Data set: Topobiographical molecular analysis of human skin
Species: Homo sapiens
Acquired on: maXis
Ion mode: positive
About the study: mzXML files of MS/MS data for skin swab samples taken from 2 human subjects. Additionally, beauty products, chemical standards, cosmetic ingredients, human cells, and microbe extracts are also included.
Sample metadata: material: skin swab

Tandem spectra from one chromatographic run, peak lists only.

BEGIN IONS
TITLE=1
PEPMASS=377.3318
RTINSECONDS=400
363.3110 100
195.1234 55
133.0883 19
151.0978 10
377.3311 10
257.2500 10
127.1555 6
185.1344 6
271.2603 6
301.2696 6
309.1993 6
169.1994 5
213.2233 5
337.1002 5
348.7464 5
171.1008 5
332.2281 5
364.3109 5
END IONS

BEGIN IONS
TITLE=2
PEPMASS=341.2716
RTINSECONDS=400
163.0743 100
339.2476 23
138.0320 20
295.1826 20
107.9648 18
249.2699 18
119.0849 17
182.1573 17
230.1342 17
298.2747 17
339.1458 17
105.0346 14
251.2389 13
END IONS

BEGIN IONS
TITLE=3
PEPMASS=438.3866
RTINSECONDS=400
421.3515 100
239.1493 46
422.3544 18
423.3593 15
151.0973 9
177.1119 9
183.2128 9
315.2938 8
133.0831 7
240.1515 7
377.3210 7
127.1532 6
125.1369 6
129.0569 6
181.1968 5
264.1021 5
403.2806 5
352.8423 5
END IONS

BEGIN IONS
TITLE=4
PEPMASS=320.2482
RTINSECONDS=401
145.0861 100
201.1483 31
318.2085 11
173.0764 7
318.6992 6
304.2206 6
135.1136 6
189.9509 6
202.1553 6
146.0886 5
248.1634 5
260.1081 5
273.1609 5
303.2081 5
229.1431 4
END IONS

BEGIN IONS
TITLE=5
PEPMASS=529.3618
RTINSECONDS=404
327.2012 100
509.4027 94
527.4350 80
510.4080 73
526.4326 63
529.3546 63
255.2304 49
221.1377 38
133.0885 34
511.4156 23
328.2060 19
283.1755 18
177.1135 15
310.1738 15
239.1496 13
371.2663 13
315.2878 12
527.3500 12
END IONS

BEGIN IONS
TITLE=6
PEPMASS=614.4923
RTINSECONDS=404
614.4846 100
597.4570 35
598.4556 19
221.1395 13
415.2527 8
133.0852 7
177.1124 7
271.2660 5
309.1886 5
183.2116 5
315.2852 5
231.1916 4
416.2574 4
612.4177 3
596.4471 3
611.4156 3
230.1498 3
337.1001 3
END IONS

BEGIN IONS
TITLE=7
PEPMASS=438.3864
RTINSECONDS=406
421.3520 100
239.1494 70
422.3547 31
133.0862 20
355.2823 17
177.1133 16
356.2879 16
240.1521 14
315.2822 11
151.0962 8
221.1371 8
357.2930 7
438.3851 7
423.3436 6
313.1735 6
309.1335 5
421.8522 5
195.1223 5
END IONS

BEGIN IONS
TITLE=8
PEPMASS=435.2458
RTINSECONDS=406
421.3519 100
239.1482 76
355.2806 54
133.0856 29
356.2895 18
177.1109 14
240.1613 12
315.2845 12
349.2447 9
209.0838 9
435.2522 9
183.2015 8
139.0034 8
433.2723 8
355.3834 7
432.2797 7
221.1489 7
234.9948 7
END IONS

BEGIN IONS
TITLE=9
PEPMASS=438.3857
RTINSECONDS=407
421.3510 100
239.1491 59
422.3565 33
133.0858 24
240.1517 10
356.2867 10
177.1126 9
221.1386 9
423.3490 8
355.2800 7
271.2701 5
117.0918 5
255.2254 5
355.4393 5
151.0892 4
155.0056 4
187.0276 4
345.0549 4
END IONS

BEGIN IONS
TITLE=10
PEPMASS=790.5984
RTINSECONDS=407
790.5902 100
773.5632 18
591.3615 13
133.0847 13
265.1698 10
457.2155 10
179.1380 8
581.4223 8
109.1041 8
111.1152 8
281.8311 8
388.9616 8
547.6928 8
676.4205 8
151.1144 7
237.1726 7
383.2580 7
271.2573 7
END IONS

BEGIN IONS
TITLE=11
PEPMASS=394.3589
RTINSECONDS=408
195.1240 100
377.3259 65
378.3333 32
133.0854 18
177.1091 17
151.0965 17
142.9381 16
353.1775 15
196.1294 12
379.3263 12
279.1539 9
211.9334 8
231.7991 8
263.1952 8
95.0865 8
107.0723 8
174.9951 8
208.0384 8
END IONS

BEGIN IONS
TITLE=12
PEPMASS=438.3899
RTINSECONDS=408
239.1474 100
421.3534 92
133.0844 32
240.1472 17
423.3555 17
422.3546 14
221.1355 14
131.0818 9
438.3876 9
183.2124 9
141.1113 8
375.2472 8
151.0924 8
175.1555 8
417.2378 8
199.1344 8
145.1045 7
171.1607 7
END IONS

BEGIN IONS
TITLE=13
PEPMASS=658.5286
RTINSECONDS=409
641.4813 100
459.2746 80
177.1131 60
271.2589 42
309.1925 42
642.4834 39
353.2199 30
460.2744 29
133.0869 26
353.1788 26
656.5098 25
265.1632 23
141.1114 21
151.1144 21
150.1019 20
335.1774 20
117.0736 19
270.9670 19
END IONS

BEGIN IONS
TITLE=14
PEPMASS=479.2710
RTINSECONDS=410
399.3087 100
283.1765 59
465.3762 40
400.3133 33
133.0853 21
378.3269 14
466.3796 14
177.1162 12
284.1723 10
376.1860 10
183.2093 9
265.1620 9
401.3108 9
221.1397 8
239.1608 8
316.1957 8
413.1667 8
477.3136 8
END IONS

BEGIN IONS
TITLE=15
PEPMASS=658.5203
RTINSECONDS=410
641.4785 100
459.2820 51
133.0880 38
642.4935 28
460.2803 25
221.1416 19
134.0899 17
654.4454 17
283.8708 16
154.9288 14
165.0902 13
435.1154 13
177.1089 13
598.4875 13
107.0888 12
141.1138 12
297.2071 12
413.1829 12
END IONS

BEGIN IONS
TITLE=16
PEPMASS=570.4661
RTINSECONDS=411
553.4298 100
371.2310 80
554.4389 42
372.2305 29
133.0873 23
177.1158 20
283.1744 13
315.2888 13
183.2113 13
221.1379 13
271.2621 11
555.4424 9
178.1164 9
327.1983 9
183.0685 8
227.2357 8
241.0865 8
280.0452 8
END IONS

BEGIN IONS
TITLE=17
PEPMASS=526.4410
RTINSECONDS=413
509.4045 100
327.2013 85
510.4067 34
133.0849 21
177.1123 15
329.2098 14
328.2039 13
315.2935 13
145.1201 11
183.2115 10
283.1812 8
319.2256 8
195.1283 7
271.2612 7
511.4087 7
221.1379 6
173.1303 6
511.8404 6
END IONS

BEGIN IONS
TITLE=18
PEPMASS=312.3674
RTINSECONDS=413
312.3640 100
149.0594 14
253.1398 9
310.7223 9
286.1700 9
205.2065 8
276.6948 8
177.1611 8
297.2357 8
105.0311 8
128.1125 8
231.0553 8
END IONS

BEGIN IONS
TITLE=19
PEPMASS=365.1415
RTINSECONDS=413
365.1364 100
301.1492 9
151.0973 9
347.3240 8
313.2366 6
105.0352 6
193.0627 6
169.0967 5
149.1268 5
276.8734 5
325.1817 5
121.1046 4
128.9871 4
329.9025 4
337.1605 4
363.2475 4
363.2822 4
END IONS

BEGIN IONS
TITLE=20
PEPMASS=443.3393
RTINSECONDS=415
443.3330 100
155.1096 6
271.2062 5
331.1966 5
359.1335 5
149.1390 5
323.1880 5
325.2213 4
109.0647 4
135.1164 4
237.1329 4
241.0679 4
250.1343 4
441.2940 4
END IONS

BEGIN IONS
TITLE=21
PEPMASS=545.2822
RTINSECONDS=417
329.1999 100
465.3728 89
542.4456 83
273.1758 78
177.0421 67
289.2083 67
303.1779 64
318.1857 64
309.2906 61
527.3070 61
369.2521 58
178.1151 56
268.1860 56
303.2090 56
363.1876 56
429.2466 56
475.6826 56
498.4933 56
END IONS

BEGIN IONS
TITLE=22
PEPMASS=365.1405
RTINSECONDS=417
365.1360 100
303.1848 9
303.1552 8
321.1551 8
363.2529 7
285.1382 7
339.1606 7
121.1002 5
341.1772 5
282.1183 4
318.1682 4
325.1997 4
337.1657 4
105.0691 4
160.9729 4
163.0860 4
317.1864 4
98.9679 4
END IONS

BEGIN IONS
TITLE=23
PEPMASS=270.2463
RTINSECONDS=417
229.2159 100
247.2266 27
230.2211 21
211.2058 10
109.1009 5
117.0912 4
130.0959 4
231.2239 3
213.0813 3
232.2203 3
248.2301 3
111.1116 3
97.1026 3
137.1344 3
149.1355 3
103.0680 3
229.0741 3
133.1018 3
END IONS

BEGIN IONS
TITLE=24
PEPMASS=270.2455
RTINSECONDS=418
229.2168 100
247.2267 45
230.2185 25
211.2061 19
103.0771 10
117.0924 8
124.1206 6
212.2060 6
145.1268 6
89.0591 5
267.1636 5
251.1636 4
248.2317 3
104.0777 3
125.0950 3
127.1490 3
93.0688 3
97.1040 3
END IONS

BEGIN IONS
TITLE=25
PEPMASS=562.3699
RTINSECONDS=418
482.4045 100
465.3777 57
559.3696 21
466.3830 14
269.2018 13
487.3607 12
540.4166 11
319.1867 9
484.4208 9
485.2920 8
133.0904 8
162.1328 8
241.0710 8
483.4086 8
518.1616 8
316.2913 8
321.2109 8
305.2157 7
END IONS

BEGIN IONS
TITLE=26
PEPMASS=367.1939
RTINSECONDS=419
365.1366 100
303.1507 16
321.1503 15
365.2600 12
285.1253 11
339.1680 10
367.1969 9
287.1276 9
365.3087 8
319.1547 7
98.9600 6
118.9440 6
172.0334 6
187.9724 6
345.1825 6
119.0718 6
282.1264 6
142.9905 6
END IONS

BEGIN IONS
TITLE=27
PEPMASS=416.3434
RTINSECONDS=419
188.1281 100
416.3397 27
189.1314 13
206.1347 13
207.1421 10
414.3145 10
286.2716 8
171.1064 6
350.4012 6
379.3141 6
124.1184 6
163.0759 5
313.0257 5
398.3278 5
229.1465 5
327.0525 5
123.1171 5
215.1703 5
END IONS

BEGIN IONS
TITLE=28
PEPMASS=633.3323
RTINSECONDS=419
633.3251 100
514.3822 17
513.3730 11
554.4622 11
337.1023 11
167.9921 10
630.2300 10
189.0507 9
244.1336 9
270.0811 8
330.4012 8
143.1071 8
249.0727 8
265.1024 8
137.1322 8
283.2634 8
377.2663 8
475.0239 8
END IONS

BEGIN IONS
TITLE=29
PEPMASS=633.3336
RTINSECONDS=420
513.3760 100
630.2327 85
239.0887 53
195.0541 52
141.1115 48
142.9369 44
469.3449 44
221.1311 42
629.2294 41
309.1404 38
337.2848 35
625.9224 35
151.0339 33
243.1250 33
451.1357 33
486.1289 33
289.2068 32
296.1948 32
END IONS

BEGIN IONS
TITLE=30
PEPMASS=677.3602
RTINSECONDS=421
677.3521 100
557.4022 23
337.1013 18
365.1378 14
366.1403 11
675.4595 11
239.0842 10
558.4039 10
287.1443 7
229.1225 6
348.2795 6
107.0087 6
159.1193 6
178.0887 6
237.0780 6
237.1270 6
326.3052 6
383.3207 6
END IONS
